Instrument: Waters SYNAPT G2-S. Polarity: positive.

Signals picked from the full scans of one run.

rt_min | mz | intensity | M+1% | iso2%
0.46 | 164.921 | 1.7e3 | - | -
0.48 | 547.167 | 1.1e3 | - | -
0.49 | 506.243 | 8.0e3 | - | -
0.49 | 565.185 | 7.3e3 | - | -
0.49 | 523.200 | 6.4e3 | - | -
0.49 | 414.072 | 1.7e3 | - | -
0.51 | 575.214 | 6.8e3 | - | -
0.51 | 669.280 | 2.7e3 | - | -
0.51 | 346.158 | 2.0e3 | - | -
0.51 | 378.096 | 7.3e2 | - | -
0.53 | 365.275 | 7.3e3 | 19 | -
0.53 | 484.261 | 6.0e3 | - | -
0.53 | 203.223 | 5.6e3 | 11 | -
0.53 | 126.055 | 5.4e3 | - | -
0.53 | 539.164 | 5.3e3 | 18 | -
0.53 | 306.166 | 5.2e3 | - | -
0.53 | 102.055 | 4.8e3 | - | -
0.53 | 180.087 | 4.4e3 | - | -
0.53 | 628.279 | 3.9e3 | - | -
0.53 | 348.176 | 3.7e3 | - | -
0.53 | 289.139 | 3.7e3 | - | -
0.53 | 468.218 | 3.2e3 | - | -
0.53 | 288.155 | 3.1e3 | - | -
0.53 | 146.088 | 2.6e3 | - | -
0.53 | 115.039 | 2.4e3 | - | -
0.53 | 173.092 | 2.2e3 | - | -
0.53 | 453.194 | 2.1e3 | - | -
0.53 | 636.191 | 2.0e3 | - | -
0.53 | 259.128 | 1.5e3 | - | -
0.53 | 127.039 | 1.5e3 | - | -
0.53 | 169.097 | 1.4e3 | - | -
0.53 | 229.118 | 1.4e3 | - | -
0.53 | 360.170 | 1.3e3 | - | -
0.53 | 170.081 | 1.3e3 | - | -
0.53 | 271.129 | 1.0e3 | - | -
0.53 | 114.055 | 9.2e2 | - | -
0.53 | 241.118 | 8.0e2 | - | -
0.53 | 432.197 | 7.2e2 | - | -
0.55 | 586.268 | 7.4e3 | 28 | -
0.55 | 383.177 | 7.3e3 | 18 | -
0.55 | 991.458 | 6.7e3 | 53 | -
0.55 | 110.060 | 5.2e3 | - | -
0.55 | 744.325 | 5.2e3 | 31 | -
0.55 | 194.102 | 3.8e3 | - | -
0.55 | 129.139 | 3.6e3 | - | -
0.55 | 543.191 | 3.4e3 | - | -
0.55 | 570.272 | 3.2e3 | - | -
0.55 | 313.143 | 2.5e3 | - | -
0.55 | 128.071 | 2.5e3 | - | -
0.55 | 614.299 | 2.4e3 | - | -
0.55 | 302.123 | 2.3e3 | - | -
0.55 | 540.251 | 2.1e3 | - | -
0.55 | 203.114 | 1.2e3 | - | -
0.55 | 152.071 | 1.2e3 | - | -
0.55 | 146.165 | 1.1e3 | - | -
0.55 | 132.077 | 8.5e2 | - | -
0.56 | 625.278 | 8.5e3 | - | -
0.56 | 371.152 | 6.4e3 | - | -
0.56 | 310.613 | 4.3e3 | 37 | -
0.56 | 689.170 | 3.9e3 | - | -
0.56 | 303.625 | 3.9e3 | - | -
0.56 | 186.085 | 3.0e3 | - | -
0.56 | 321.146 | 2.7e3 | - | -
0.56 | 390.161 | 2.5e3 | - | -
0.56 | 569.197 | 2.4e3 | - | -
0.56 | 329.119 | 1.9e3 | - | -
0.56 | 282.635 | 1.7e3 | - | -
0.56 | 372.666 | 1.5e3 | - | -
0.58 | 337.612 | 5.5e3 | - | -
0.58 | 389.178 | 5.2e3 | - | -
0.58 | 296.087 | 5.2e3 | 44 | -
0.58 | 279.586 | 5.1e3 | - | -
0.58 | 360.615 | 4.6e3 | 34 | -
0.58 | 404.587 | 4.5e3 | - | -
0.58 | 381.671 | 3.4e3 | 50 | -
0.58 | 526.235 | 3.3e3 | - | -
0.58 | 344.601 | 3.3e3 | - | -
0.58 | 367.603 | 3.1e3 | 47 | -
0.58 | 429.157 | 2.8e3 | - | -
0.58 | 190.108 | 2.5e3 | - | -
0.58 | 568.257 | 2.2e3 | - | -
0.58 | 307.653 | 2.1e3 | - | -
0.58 | 333.151 | 2.0e3 | - | -
0.58 | 112.112 | 2.0e3 | - | -
0.58 | 112.006 | 1.8e3 | - | -
0.58 | 313.610 | 1.8e3 | - | -
0.58 | 280.585 | 1.7e3 | - | -
0.58 | 146.030 | 1.6e3 | - | -
0.58 | 105.003 | 1.5e3 | - | -
0.58 | 406.167 | 1.5e3 | - | -
0.58 | 112.076 | 1.4e3 | - | -
0.58 | 251.609 | 1.2e3 | - | -
0.58 | 218.102 | 9.2e2 | - | -
0.60 | 225.987 | 8.4e3 | - | -
0.60 | 219.984 | 8.4e3 | - | -
0.60 | 220.982 | 7.6e3 | - | -
0.60 | 224.990 | 7.5e3 | - | -
0.60 | 382.928 | 7.4e3 | - | -
0.60 | 336.923 | 6.6e3 | - | -
0.60 | 298.648 | 5.5e3 | 32 | -
0.60 | 384.926 | 5.3e3 | - | -
0.60 | 398.905 | 5.3e3 | - | -
0.60 | 214.917 | 5.0e3 | - | -
0.60 | 154.968 | 4.6e3 | - | -
0.60 | 383.929 | 4.3e3 | - | -
0.60 | 338.921 | 3.9e3 | - | -
0.60 | 243.997 | 3.7e3 | - | -
0.60 | 337.924 | 3.2e3 | - | -
0.60 | 190.988 | 3.1e3 | - | -
0.60 | 354.933 | 3.0e3 | - | -
0.60 | 256.930 | 3.0e3 | - | -
0.60 | 582.893 | 2.9e3 | - | -
0.60 | 129.020 | 2.5e3 | - | -
0.60 | 270.946 | 2.4e3 | - | -
0.60 | 138.973 | 2.4e3 | - | -
0.60 | 130.017 | 2.3e3 | - | -
0.60 | 356.931 | 2.2e3 | - | -
0.60 | 162.994 | 2.2e3 | - | -
0.60 | 234.961 | 1.9e3 | - | -
0.60 | 423.909 | 1.9e3 | - | -
0.60 | 111.010 | 1.9e3 | - | -
0.60 | 126.973 | 1.9e3 | - | -
0.60 | 100.025 | 1.8e3 | - | -
0.60 | 312.920 | 1.8e3 | - | -
0.60 | 155.969 | 1.3e3 | - | -
0.60 | 528.245 | 8.5e2 | - | -
0.61 | 268.948 | 6.0e3 | - | -
0.61 | 284.925 | 5.2e3 | - | -
0.61 | 222.942 | 3.8e3 | - | -
0.61 | 172.978 | 3.3e3 | - | -
0.61 | 552.261 | 1.7e3 | - | -
0.61 | 156.966 | 1.6e3 | - | -
0.61 | 425.906 | 1.6e3 | - | -
0.61 | 195.994 | 1.1e3 | - | -
0.63 | 299.040 | 7.6e3 | - | -
0.63 | 301.074 | 6.1e3 | 24 | -
0.63 | 461.117 | 5.0e3 | - | -
0.63 | 198.061 | 4.7e3 | - | -
0.63 | 224.052 | 2.9e3 | - | -
0.65 | 246.034 | 6.5e3 | - | -
0.65 | 147.113 | 5.9e3 | - | -
0.65 | 669.280 | 4.8e3 | - | -
0.65 | 315.188 | 4.5e3 | - | -
0.65 | 762.335 | 4.3e3 | - | -
0.65 | 582.830 | 1.5e3 | - | -
0.67 | 506.246 | 7.3e3 | - | -
0.67 | 620.232 | 5.4e3 | - | -
0.68 | 235.057 | 6.6e3 | - | -
0.68 | 180.074 | 4.1e3 | - | -
0.68 | 284.995 | 1.7e3 | - | -
0.68 | 368.085 | 1.1e3 | - | -
0.71 | 229.980 | 5.6e3 | - | -
0.71 | 152.032 | 5.1e3 | - | -
0.71 | 271.965 | 4.7e3 | - | -
0.71 | 199.990 | 3.3e3 | - | -
0.73 | 140.069 | 5.4e3 | - | -
0.73 | 360.065 | 5.4e3 | - | -
0.73 | 112.087 | 4.7e3 | - | -
0.73 | 213.074 | 4.5e3 | - | -
0.73 | 188.036 | 4.2e3 | - | -
0.73 | 338.081 | 4.0e3 | - | -
0.73 | 317.084 | 2.3e3 | - | -
0.73 | 174.015 | 2.2e3 | - | -
0.73 | 114.103 | 1.7e3 | - | -
0.73 | 393.173 | 1.7e3 | - | -
0.73 | 170.095 | 1.5e3 | - | -
0.75 | 184.046 | 8.2e3 | - | -
0.75 | 304.161 | 7.2e3 | - | -
0.75 | 162.113 | 6.9e3 | - | -
0.75 | 439.142 | 6.6e3 | - | -
0.75 | 157.108 | 6.3e3 | - | -
0.75 | 257.147 | 6.2e3 | - | -
0.75 | 232.140 | 3.7e3 | - | -
0.75 | 312.167 | 3.1e3 | - | -
0.75 | 263.013 | 3.1e3 | - | -
0.75 | 276.162 | 2.7e3 | - | -
0.75 | 541.174 | 2.5e3 | - | -
0.75 | 628.310 | 2.4e3 | - | -
0.75 | 151.626 | 2.2e3 | - | -
0.75 | 467.136 | 1.8e3 | - | -
0.75 | 309.166 | 1.6e3 | - | -
0.75 | 141.066 | 9.8e2 | - | -
0.76 | 357.249 | 4.5e3 | - | -
0.76 | 851.264 | 3.9e3 | - | -
0.76 | 455.116 | 3.5e3 | - | -
0.76 | 449.075 | 3.1e3 | - | -
0.76 | 289.004 | 2.7e3 | - | -
0.76 | 290.146 | 2.4e3 | - | -
0.78 | 183.113 | 3.6e3 | - | -
0.78 | 180.904 | 2.8e3 | - | -
0.78 | 241.031 | 2.6e3 | - | -
0.80 | 112.051 | 7.9e3 | - | -
0.80 | 129.102 | 5.2e3 | - | -
0.80 | 347.228 | 3.9e3 | - | -
0.80 | 173.092 | 3.0e3 | - | -
0.80 | 231.098 | 2.7e3 | - | -
0.81 | 294.101 | 7.3e3 | - | -
0.81 | 504.271 | 6.9e3 | - | -
0.81 | 338.181 | 6.7e3 | - | -
0.81 | 430.237 | 4.6e3 | - | -
